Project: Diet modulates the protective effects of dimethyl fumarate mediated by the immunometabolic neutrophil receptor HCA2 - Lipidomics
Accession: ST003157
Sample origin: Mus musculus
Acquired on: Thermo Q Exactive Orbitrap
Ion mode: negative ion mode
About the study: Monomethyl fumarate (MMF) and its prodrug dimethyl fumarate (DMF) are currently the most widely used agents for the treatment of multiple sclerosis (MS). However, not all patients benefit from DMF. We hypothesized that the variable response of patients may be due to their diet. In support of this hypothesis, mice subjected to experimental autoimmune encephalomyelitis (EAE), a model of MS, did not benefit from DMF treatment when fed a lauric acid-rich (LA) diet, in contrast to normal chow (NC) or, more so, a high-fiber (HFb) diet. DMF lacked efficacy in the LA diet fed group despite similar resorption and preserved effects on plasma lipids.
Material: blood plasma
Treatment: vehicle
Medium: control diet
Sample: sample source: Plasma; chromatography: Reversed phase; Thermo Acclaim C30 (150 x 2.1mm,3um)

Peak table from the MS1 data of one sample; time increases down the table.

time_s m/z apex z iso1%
424 1305.689 4.5e4 - -
426 916.533 7.1e5 1 57
426 788.524 6.0e5 1 43
426 618.477 5.6e5 1 40
426 749.545 4.9e5 1 38
426 1102.524 2.4e5 1 45
426 1131.750 2.1e5 1 82
426 838.540 2.1e5 - -
426 1170.512 1.7e5 1 48
426 689.524 1.4e5 1 45
426 819.566 1.4e5 1 75
426 842.555 1.1e5 1 49
426 1661.066 9.9e4 1 75
426 817.536 8.0e4 - -
426 1238.498 7.8e4 - -
426 1306.488 7.6e4 - -
426 1822.042 6.4e4 - -
426 885.520 6.2e4 - -
426 1720.060 6.0e4 - -
426 993.493 5.9e4 - -
426 906.504 5.8e4 - -
426 1066.525 5.7e4 - -
426 953.503 5.2e4 - -
426 892.572 4.7e4 1 66
426 1202.502 4.6e4 - -
426 1093.492 4.6e4 - -
426 1426.420 4.6e4 - -
426 1270.483 4.4e4 - -
429 1017.500 6.1e5 1 39
429 984.520 4.7e5 1 56
429 1052.508 3.6e5 1 51
429 1085.487 3.4e5 1 56
429 1153.475 2.3e5 1 47
429 1120.495 2.3e5 1 52
429 1221.461 1.7e5 - -
429 1188.482 1.6e5 1 51
429 1650.061 1.5e5 1 61
429 843.503 1.4e5 - -
429 1515.091 1.4e5 - -
429 803.509 1.3e5 - -
429 1031.515 1.2e5 1 42
429 1582.073 1.2e5 - -
429 1753.055 1.2e5 1 83
429 735.522 1.2e5 1 37
429 939.484 1.1e5 1 54
429 1718.047 1.1e5 - -
429 871.497 1.1e5 1 31
429 1549.095 1.1e5 - -
429 1256.471 9.9e4 1 70
429 963.529 9.3e4 - -
429 966.502 9.1e4 - -
429 762.541 8.8e4 - -
429 895.542 8.7e4 - -
429 1099.503 7.7e4 1 65
429 1324.456 6.8e4 1 61
429 810.530 6.7e4 - -
429 1075.459 6.3e4 1 51
429 686.474 6.1e4 - -
429 862.562 6.0e4 1 71
429 1303.464 5.8e4 - -
429 1042.478 5.4e4 - -
429 828.559 5.1e4 - -
429 857.563 4.8e4 - -
429 1235.475 4.8e4 - -
429 974.492 4.7e4 1 64
429 1079.469 4.7e4 - -
429 830.529 4.6e4 - -
429 1034.487 4.6e4 - -
429 1044.547 4.4e4 - -
429 1134.511 4.2e4 - -
429 870.586 4.2e4 - -
429 1596.405 4.0e4 - -
429 753.517 4.0e4 - -
431 844.513 2.2e5 1 52
431 1289.448 1.1e5 1 58
431 748.515 1.1e5 - -
431 924.576 1.1e5 - -
431 1167.491 8.3e4 - -
431 1357.437 7.5e4 - -
431 993.540 6.6e4 - -
431 1143.445 6.5e4 - -
431 1061.528 6.1e4 - -
431 763.562 5.1e4 - -
431 678.472 4.4e4 - -
431 1211.431 4.0e4 - -
433 1474.828 5.9e5 1 73
433 1151.707 4.2e5 1 60
433 1472.827 3.6e5 1 75
433 794.499 2.4e5 1 41
433 1542.814 1.4e5 1 70
433 1235.687 1.3e5 1 79
433 645.510 9.4e4 1 65
433 1303.675 9.1e4 - -
433 557.458 6.7e4 - -
433 1610.802 6.4e4 - -
435 1002.496 1.1e5 1 46
435 1081.700 1.1e5 1 50
435 1219.693 1.0e5 1 54
435 1127.707 9.7e4 1 67
435 782.497 6.8e4 - -
435 1540.811 5.6e4 - -
435 1287.678 5.1e4 - -
437 866.517 1.7e5 1 47
437 869.520 1.6e5 - -
437 736.494 1.5e5 1 43
437 934.506 1.2e5 1 50
437 1396.795 1.1e5 1 91
437 1070.485 8.9e4 - -
437 630.478 8.3e4 - -
437 1138.472 7.0e4 - -
437 1206.463 4.9e4 - -
437 1425.422 4.4e4 - -
437 1464.792 4.0e4 1 78
438 812.546 1.6e5 - -
438 819.515 1.0e5 - -
438 1287.744 1.0e5 1 77
438 878.497 5.4e4 - -
440 760.492 5.3e5 1 49
440 810.507 2.2e5 1 56
440 873.672 1.3e5 1 72
440 1418.460 1.2e5 1 63
440 828.481 1.1e5 1 43
440 791.534 1.0e5 1 54
440 959.537 7.0e4 - -
440 1711.087 7.0e4 - -
440 1258.527 6.0e4 1 71
440 1024.553 6.0e4 1 80
440 1272.453 5.7e4 1 72
442 1146.511 5.4e5 1 61
442 818.556 3.4e5 - -
442 1214.498 3.4e5 1 69
442 1282.484 2.1e5 1 67
442 778.515 1.6e5 1 36
442 864.532 1.6e5 1 52
442 1350.472 1.5e5 1 79
442 1000.508 1.3e5 1 65
442 888.577 1.2e5 1 50
442 932.520 1.1e5 1 71
442 1772.113 1.1e5 1 103
442 1092.539 1.0e5 1 55
442 891.551 9.9e4 - -
442 1840.096 9.9e4 1 115
442 687.560 9.1e4 - -
442 1977.071 8.9e4 - -
442 1908.082 8.6e4 - -
442 918.588 8.4e4 1 61
442 1095.513 8.1e4 - -
442 1027.524 8.0e4 - -
442 1204.466 8.0e4 1 52
442 1160.526 7.3e4 - -
442 956.565 7.3e4 1 72
442 1228.514 7.0e4 1 97
442 886.545 6.9e4 - -
442 964.455 6.4e4 - -
442 1644.099 6.2e4 - -
442 1231.484 5.9e4 - -
442 1486.446 5.9e4 1 66
442 2045.056 5.8e4 - -
442 1190.538 5.8e4 1 89
442 1178.499 5.7e4 - -
442 776.488 5.6e4 - -
442 896.469 5.3e4 - -
442 758.537 5.2e4 - -
442 847.655 5.2e4 - -
442 1123.550 4.7e4 - -
442 2064.037 4.5e4 - -
442 1340.441 4.4e4 - -
442 1139.478 4.3e4 - -
442 1764.066 4.2e4 - -
442 1226.456 4.1e4 - -
445 592.435 5.5e5 1 36
445 1654.110 1.9e5 1 94
445 1790.079 1.9e5 1 81
445 1722.094 1.8e5 1 124
445 1300.456 1.2e5 1 61
445 770.499 1.2e5 - -
445 1858.068 1.2e5 1 89
445 1926.052 1.1e5 1 100
445 1068.494 1.1e5 1 58
445 1705.127 1.1e5 1 56
445 720.444 1.0e5 1 48
445 1368.444 8.9e4 1 47
445 1136.480 7.9e4 1 59
445 2062.024 7.4e4 - -
445 1994.040 7.2e4 1 92
445 974.534 7.2e4 - -
445 874.651 7.1e4 - -
445 1163.499 6.9e4 - -
445 2013.017 6.4e4 - -
445 1296.500 6.3e4 - -
445 788.431 6.3e4 - -
445 1054.563 5.5e4 - -
445 1110.511 5.5e4 1 103
445 1241.543 5.4e4 1 64
445 954.532 5.2e4 - -
445 824.465 5.2e4 - -
445 1158.470 4.4e4 - -
445 1309.531 4.2e4 1 111
445 986.576 4.2e4 - -
447 1028.507 5.9e5 1 63
447 1096.494 3.7e5 1 57
447 1164.482 2.8e5 1 59
447 1218.744 2.1e5 1 89
447 766.530 1.8e5 - -
447 786.531 1.4e5 1 42
447 1672.076 1.2e5 1 116
447 1422.810 1.1e5 - -
447 1808.055 1.0e5 1 103
447 1740.066 1.0e5 1 113
447 1045.494 7.9e4 - -
447 1042.524 7.4e4 - -
447 1876.042 7.2e4 1 112
447 1780.070 6.2e4 - -
447 1712.084 5.7e4 1 69
447 1690.053 5.6e4 - -
447 1554.073 5.6e4 1 87
447 1088.470 5.5e4 - -
447 828.557 5.2e4 - -
447 1916.037 4.9e4 - -
447 1504.422 4.7e4 - -
447 1209.496 4.5e4 - -
447 906.547 4.3e4 - -
447 1934.004 4.1e4 - -
449 842.517 3.7e5 1 57
449 820.514 3.4e5 - -
449 771.566 3.4e5 1 52
449 901.544 3.3e5 1 60
449 910.504 2.6e5 1 63
449 978.491 2.1e5 1 49
449 1232.468 1.8e5 1 51
449 1046.478 1.6e5 1 60
449 1086.480 1.6e5 - -
449 1114.466 1.4e5 1 44
449 870.586 1.2e5 1 53
449 1154.461 1.1e5 - -
449 711.545 9.6e4 - -
449 1182.456 8.3e4 - -
449 868.572 8.1e4 - -
449 888.502 7.4e4 - -
449 1250.444 6.9e4 - -
449 1944.027 5.8e4 - -
449 1847.057 4.8e4 1 104
449 1798.036 4.8e4 - -
449 1622.063 4.7e4 - -
449 840.560 4.5e4 - -
449 1729.054 4.4e4 - -
452 949.508 4.9e5 - -
452 1472.826 3.9e5 1 85
456 1140.481 4.1e5 1 58
456 632.493 3.4e5 1 41
456 834.566 1.9e5 - -
456 984.519 1.8e5 1 70
456 926.489 1.7e5 1 63
456 1276.456 1.5e5 - -
456 777.533 1.1e5 - -
456 712.539 7.3e4 - -
456 975.531 6.1e4 - -
457 1271.747 6.5e5 1 78
457 1072.494 6.4e5 1 63
457 907.534 6.0e5 - -
457 1692.065 4.0e5 1 112
457 1208.469 2.7e5 1 55
457 705.554 2.6e5 1 55
457 1760.053 2.5e5 1 126
457 1339.734 2.3e5 1 75
457 844.570 2.3e5 1 68
457 1489.093 1.9e5 - -
457 1828.037 1.9e5 1 143
457 994.476 1.6e5 - -
457 904.531 1.6e5 1 57
457 794.498 1.3e5 - -
457 795.521 1.3e5 - -
457 1896.028 1.2e5 1 117
457 1785.053 1.2e5 - -
457 1964.013 1.2e5 - -
457 700.537 1.1e5 - -
457 741.471 9.0e4 - -
457 1022.494 7.4e4 - -
461 1810.068 5.3e5 1 86
461 1556.089 4.9e5 1 114
461 361.163 4.2e5 - -
461 1624.076 3.7e5 1 145
461 1190.497 3.2e5 1 50
461 1878.055 3.1e5 1 92
461 1258.483 1.7e5 1 56
461 2566.582 1.6e5 - -
461 1946.038 1.4e5 1 141
461 2635.578 1.2e5 - -
461 1666.060 8.8e4 - -
461 950.535 8.8e4 - -
461 854.495 8.7e4 - -
461 1099.545 7.7e4 - -
461 1235.519 7.3e4 - -
464 900.576 6.8e5 1 60
464 1122.509 5.9e5 1 55
464 1792.095 5.1e5 1 103
464 864.573 5.1e5 1 58
464 796.513 4.8e5 1 37
464 840.531 3.4e5 1 45
464 1860.082 3.3e5 - -
464 894.586 2.9e5 1 63
464 867.548 2.7e5 - -
464 807.502 2.4e5 1 50
464 2549.622 2.2e5 - -
464 2616.606 2.0e5 1 68
464 1928.064 1.8e5 - -
464 932.563 1.5e5 - -
464 2431.633 1.3e5 - -
464 2015.029 1.2e5 - -
464 2702.554 1.1e5 - -
464 1852.041 1.1e5 1 98
464 745.504 1.0e5 - -
464 977.509 9.7e4 - -
464 998.488 9.3e4 - -
468 862.561 6.8e5 1 62
468 1630.103 4.8e5 1 101
468 1698.095 3.4e5 1 94
468 1580.088 2.8e5 1 125
468 1766.079 2.3e5 1 104
468 1648.080 2.3e5 1 84
468 1784.056 1.4e5 - -
468 839.559 1.0e5 - -
468 2752.561 8.4e4 - -
468 1592.085 7.1e4 - -
471 1731.065 6.1e5 1 114
471 960.519 5.9e5 - -
471 1706.052 5.9e5 - -
471 703.539 5.4e5 - -
471 1681.050 5.1e5 1 89
471 1774.036 4.5e5 1 167
471 1799.054 3.9e5 1 117
471 1808.015 3.8e5 - -
471 1028.504 3.7e5 - -
471 2496.580 2.9e5 1 73
471 1867.042 2.9e5 - -
471 771.519 2.8e5 1 53
471 2597.565 2.7e5 - -
471 917.479 2.3e5 - -
471 942.498 2.2e5 - -
471 2555.582 2.0e5 1 121
471 939.522 1.8e5 - -
471 832.513 1.7e5 - -
471 1075.500 1.5e5 - -
471 2690.542 1.3e5 - -
471 2621.558 1.3e5 - -
471 2681.560 1.3e5 1 94
471 2741.539 1.3e5 - -
471 405.189 1.3e5 - -
471 1604.090 1.2e5 1 130
471 969.532 1.1e5 - -
471 2648.567 1.0e5 1 129
471 378.153 8.1e4 - -
474 2520.571 4.5e5 1 72
474 1843.034 3.8e5 1 104
474 2589.569 3.1e5 1 43
474 1911.024 3.0e5 1 75
474 2420.625 2.8e5 1 170
474 2624.575 2.6e5 1 75
474 2587.561 2.4e5 - -
474 2613.569 2.4e5 - -
474 2615.571 2.3e5 - -
474 2545.582 2.3e5 1 85
474 1778.067 2.0e5 - -
474 2657.548 1.5e5 1 113
474 2709.564 1.4e5 - -
474 2571.595 1.3e5 - -
474 2665.560 1.2e5 - -
474 1643.097 1.1e5 - -
474 2677.570 1.1e5 - -
474 2718.557 1.1e5 - -
474 2564.572 1.1e5 - -
474 1979.014 1.1e5 - -
474 2668.552 1.0e5 - -
474 2701.556 1.0e5 - -
474 2787.559 7.8e4 - -
477 840.575 6.8e5 1 55
477 1582.104 6.0e5 1 87
477 847.598 5.7e5 1 54
477 870.586 4.6e5 1 51
477 816.530 4.0e5 1 63
477 1765.033 2.7e5 - -
477 2488.608 2.6e5 1 139
477 2446.639 2.3e5 - -
477 843.549 2.1e5 - -
477 1880.065 2.1e5 1 105
477 2582.599 2.1e5 1 94
477 2627.588 1.7e5 - -
477 2550.628 1.6e5 - -
477 976.550 1.6e5 - -
477 790.506 1.5e5 - -
477 2618.599 1.5e5 - -
477 1833.028 1.4e5 - -
477 1689.097 1.4e5 - -
477 2585.589 1.4e5 - -
477 2532.591 1.3e5 - -
477 2600.584 1.3e5 1 93
477 2629.584 1.1e5 - -
477 1836.072 1.1e5 - -
477 2692.577 1.1e5 1 148
477 1767.047 1.1e5 - -
